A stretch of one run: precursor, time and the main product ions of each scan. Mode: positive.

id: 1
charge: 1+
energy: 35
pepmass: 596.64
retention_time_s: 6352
moz: [522.75, 506.80, 507.70, 524.59, 559.62, 578.89, 551.28, 532.23, 509.71, 523.72, 549.65, 540.68, 438.85, 521.91, 539.98, 443.86]
rel: [999, 394, 259, 202, 194, 169, 169, 151, 117, 90, 79, 53, 48, 36, 25, 22]

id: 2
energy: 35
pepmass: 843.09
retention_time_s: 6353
moz: [379.55, 787.47, 633.98]
rel: [999, 258, 159]

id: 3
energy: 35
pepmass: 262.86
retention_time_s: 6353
moz: [218.99, 172.90, 174.80, 190.74, 245.22, 193.51, 248.74, 217.14, 240.53]
rel: [999, 816, 425, 387, 357, 208, 145, 101, 49]

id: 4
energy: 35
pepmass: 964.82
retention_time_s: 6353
moz: [873.35, 559.95, 923.50]
rel: [999, 122, 104]

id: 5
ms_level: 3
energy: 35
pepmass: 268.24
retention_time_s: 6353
moz: [212.08, 252.10]
rel: [999, 93]

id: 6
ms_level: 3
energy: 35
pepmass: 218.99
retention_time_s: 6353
moz: [161.91, 173.00]
rel: [999, 151]

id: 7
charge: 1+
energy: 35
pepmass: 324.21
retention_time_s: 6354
moz: [268.13, 212.24, 311.44, 263.87]
rel: [999, 70, 54, 21]

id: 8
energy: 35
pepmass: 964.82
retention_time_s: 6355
moz: [911.91]
rel: [999]

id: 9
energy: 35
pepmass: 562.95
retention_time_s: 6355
moz: [555.83, 305.63, 545.13, 525.57, 392.46, 503.16]
rel: [999, 703, 385, 249, 175, 127]

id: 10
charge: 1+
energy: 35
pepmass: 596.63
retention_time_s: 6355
moz: [522.86, 507.06, 492.53, 478.66, 576.14, 433.28, 453.80, 534.66, 523.57]
rel: [999, 767, 549, 414, 373, 354, 286, 183, 93]

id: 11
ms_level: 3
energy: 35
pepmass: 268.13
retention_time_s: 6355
moz: [212.06, 252.20, 119.96, 184.22]
rel: [999, 77, 54, 49]

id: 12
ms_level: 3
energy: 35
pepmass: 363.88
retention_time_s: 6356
moz: [319.82, 318.89, 291.85, 336.34]
rel: [999, 555, 37, 36]

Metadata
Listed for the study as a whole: food metagenome, blank sample
MS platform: LTQ-FT (Thermo Fisher Scientific)
Sample: food: Pork hum; organism: food metagenome
Title: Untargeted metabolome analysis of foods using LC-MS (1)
